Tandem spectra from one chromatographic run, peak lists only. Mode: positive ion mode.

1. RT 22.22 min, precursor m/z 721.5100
387.284 177
507.249 115
533.360 151
535.208 173
572.060 167
573.334 179
591.214 193
619.192 111
621.167 152
636.342 230
637.124 145
647.269 124
658.107 127
660.134 107
661.330 635
662.387 144
663.332 363
677.453 212
685.482 153
702.696 198
703.480 999
704.527 401

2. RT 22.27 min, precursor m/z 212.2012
60.047 37
72.073 911
100.102 999
108.123 100
109.078 25
122.086 61
124.135 75
126.094 70
141.123 787
142.182 27
150.094 33
151.086 83
153.175 515
166.178 55
169.155 88
170.104 178
171.031 33
179.229 61
182.140 42
193.200 105
194.158 430
195.219 211

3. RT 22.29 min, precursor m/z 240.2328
100.118 218
123.160 20
136.122 7
141.077 62
154.193 20
164.074 36
180.209 55
181.158 163
183.204 14
194.200 13
196.148 7
222.074 42
223.141 32
240.232 999

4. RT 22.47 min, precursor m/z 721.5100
211.067 187
379.461 169
483.252 209
491.395 223
533.553 205
549.429 184
571.263 143
572.015 267
589.466 250
591.444 268
619.501 215
632.646 152
636.352 502
637.026 166
660.847 181
661.530 915
663.324 866
677.366 207
685.719 590
703.368 999
704.065 515
704.814 286

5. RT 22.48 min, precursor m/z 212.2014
57.976 73
72.077 545
86.120 999
98.052 21
100.127 442
114.141 23
123.134 110
124.079 50
127.117 100
128.102 41
136.129 43
138.092 28
140.136 46
141.111 509
148.154 27
153.181 322
155.158 55
166.180 54
169.206 39
170.193 71
194.086 240
195.124 143

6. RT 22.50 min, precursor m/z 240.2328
72.098 45
123.153 203
141.137 343
142.105 35
150.905 44
154.197 137
155.172 88
168.211 35
180.149 411
181.225 999
182.229 126
223.200 224

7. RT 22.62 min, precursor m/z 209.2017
100.107 196
109.073 48
139.088 519
149.031 627
151.140 110
152.121 794
153.150 179
163.145 45
166.143 68
167.044 466
167.983 47
181.198 70
182.222 909
191.103 999
192.207 434
206.251 65

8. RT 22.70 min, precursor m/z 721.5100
387.172 20
393.181 19
409.215 17
435.173 16
469.290 26
521.394 22
571.183 41
591.386 65
605.319 18
635.430 23
636.262 38
657.519 16
660.603 23
661.458 122
662.574 39
663.305 71
677.846 21
685.771 36
702.568 44
703.548 145
704.632 57
721.514 999

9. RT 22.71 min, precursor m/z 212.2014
58.073 49
86.110 999
100.136 449
108.147 26
126.081 48
127.161 35
136.093 41
140.125 38
141.137 397
142.149 37
152.107 271
153.144 256
154.140 126
155.196 48
194.172 215
195.151 151

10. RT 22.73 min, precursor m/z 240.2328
125.079 30
140.172 43
169.206 91
170.217 41
180.149 407
181.209 999
183.208 45
222.283 287
223.278 234

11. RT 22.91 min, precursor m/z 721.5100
275.082 111
395.296 112
491.329 137
531.457 157
535.406 116
571.261 167
587.303 110
591.622 215
605.685 116
607.422 117
633.534 179
636.483 246
647.585 153
658.309 113
661.470 767
663.355 384
676.842 108
685.478 361
686.496 210
691.630 115
703.534 999
704.685 278

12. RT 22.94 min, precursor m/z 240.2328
100.120 999
123.106 89
134.095 30
136.140 70
141.188 281
142.141 68
155.183 104
164.192 254
168.178 55
169.204 55
180.116 355
181.199 930
183.112 43
194.202 65
198.193 69
222.277 211
223.203 226

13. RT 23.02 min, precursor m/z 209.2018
123.163 50
124.074 192
125.163 49
135.156 51
138.138 41
149.119 326
151.107 76
152.151 661
153.182 155
163.119 57
167.123 282
181.159 51
182.188 999
191.083 781
192.214 474
206.216 79

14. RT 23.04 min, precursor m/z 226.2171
86.107 896
100.126 999
122.071 27
123.144 202
126.142 36
127.152 66
128.151 25
141.176 615
150.096 207
155.190 44
166.076 921
167.173 769
168.205 245
169.214 101
180.230 43
185.100 35
208.173 258
209.230 161

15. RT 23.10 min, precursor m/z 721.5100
359.356 124
363.148 176
491.412 139
531.409 157
533.334 199
563.485 152
571.320 185
575.370 138
591.426 339
594.515 132
633.350 180
636.245 327
639.189 199
645.233 155
660.485 156
661.553 430
663.446 721
675.755 112
677.317 354
685.496 273
703.498 999
704.688 361

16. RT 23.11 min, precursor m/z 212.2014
58.086 49
72.065 493
86.105 999
100.089 559
108.145 60
122.151 24
138.158 38
141.134 454
142.147 31
148.117 21
152.109 322
153.184 340
154.125 123
155.160 45
156.098 33
170.138 95
171.096 21
180.231 20
194.233 166
195.167 98

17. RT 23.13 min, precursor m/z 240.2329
86.096 150
123.150 62
136.122 50
137.147 26
138.140 36
155.060 75
164.156 211
168.025 42
169.201 34
180.133 376
181.171 999
182.232 152
183.149 51
194.138 62
198.251 89
222.193 235

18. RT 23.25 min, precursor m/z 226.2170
86.109 797
100.123 999
123.149 202
127.153 27
138.091 21
141.137 541
150.176 237
155.028 33
164.917 26
166.114 746
167.188 704
184.200 79
193.145 23
198.182 21
208.160 198
209.185 160

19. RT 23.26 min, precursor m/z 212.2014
100.133 999
124.119 83
127.102 96
128.115 29
134.142 23
135.103 22
136.166 96
141.123 747
148.159 40
151.107 28
152.185 507
153.181 372
155.187 39
156.132 29
166.137 131
170.195 86
171.061 28
176.197 21
179.219 53
195.164 185

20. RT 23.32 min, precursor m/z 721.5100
369.180 248
401.329 195
443.427 190
531.379 240
533.379 269
555.377 189
571.671 306
591.404 489
617.596 207
621.253 229
633.412 243
636.191 658
637.143 242
645.330 188
660.961 309
661.736 929
662.739 446
663.580 673
685.617 439
702.809 514
703.871 999
704.751 241

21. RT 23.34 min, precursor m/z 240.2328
100.125 999
123.134 97
136.116 54
155.193 51
164.157 195
169.200 41
180.160 304
181.178 748
182.214 114
183.238 54
194.131 50
198.192 61
205.169 28
222.178 120
223.254 193

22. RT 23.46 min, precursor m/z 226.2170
86.107 925
127.139 70
128.124 37
164.150 29
166.091 999
167.186 939
168.188 229
169.151 137
184.216 141
198.238 44
208.189 374
209.196 169

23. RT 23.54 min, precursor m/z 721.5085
391.311 102
477.240 147
505.594 102
551.582 125
571.506 152
589.319 100
591.454 266
595.543 118
607.534 182
621.376 213
636.471 207
637.198 141
647.337 199
661.512 735
663.324 488
677.497 280
685.358 342
686.523 241
691.521 116
702.787 207
703.671 999
704.751 239

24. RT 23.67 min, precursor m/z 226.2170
100.134 941
101.006 29
136.165 38
138.147 22
140.176 103
150.129 146
154.130 43
166.144 999
167.185 742
168.217 253
169.175 70
184.229 80
208.174 271
209.132 127

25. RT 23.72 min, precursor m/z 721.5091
158.105 899
169.018 954
234.874 999
286.700 889
286.795 934
317.778 925
468.961 811
507.521 859
542.682 854
609.932 908
639.074 901

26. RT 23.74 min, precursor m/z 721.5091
407.203 17
421.279 18
477.403 21
517.447 16
535.024 17
589.429 17
591.371 40
636.349 36
637.209 27
647.481 26
658.701 18
661.260 102
663.194 65
663.853 17
675.387 18
677.362 36
685.828 18
686.595 19
702.614 18
703.501 74
704.430 52
721.516 999

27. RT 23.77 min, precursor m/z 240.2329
100.109 999
136.154 49
137.099 48
141.090 352
150.196 28
155.169 38
164.164 263
168.181 75
169.130 59
180.198 387
181.132 926
183.209 29
198.034 80
205.138 51
206.174 28
222.154 240
223.157 196

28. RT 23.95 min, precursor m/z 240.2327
100.124 999
136.104 115
137.137 38
141.098 270
142.183 38
164.189 240
180.136 427
181.199 952
182.173 209
183.228 66
194.096 77
198.246 52
222.190 175
223.258 239

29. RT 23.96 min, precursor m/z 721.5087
94.937 534
127.874 689
150.816 645
371.165 999
383.240 756
413.020 679
471.846 615
500.309 612
595.594 657
635.191 629

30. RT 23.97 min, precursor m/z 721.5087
455.363 177
493.272 248
533.410 248
573.618 176
589.547 178
591.394 315
594.376 172
607.423 168
636.362 482
637.277 165
639.473 189
647.428 276
658.506 188
660.897 353
661.517 850
662.476 222
663.500 524
675.498 189
685.755 505
703.124 642
703.889 999
704.754 327

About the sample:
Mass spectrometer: LTQ Velos ETD
Sample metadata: method: lipidomics LC-MS/MS positive mode; run type: blank
Title: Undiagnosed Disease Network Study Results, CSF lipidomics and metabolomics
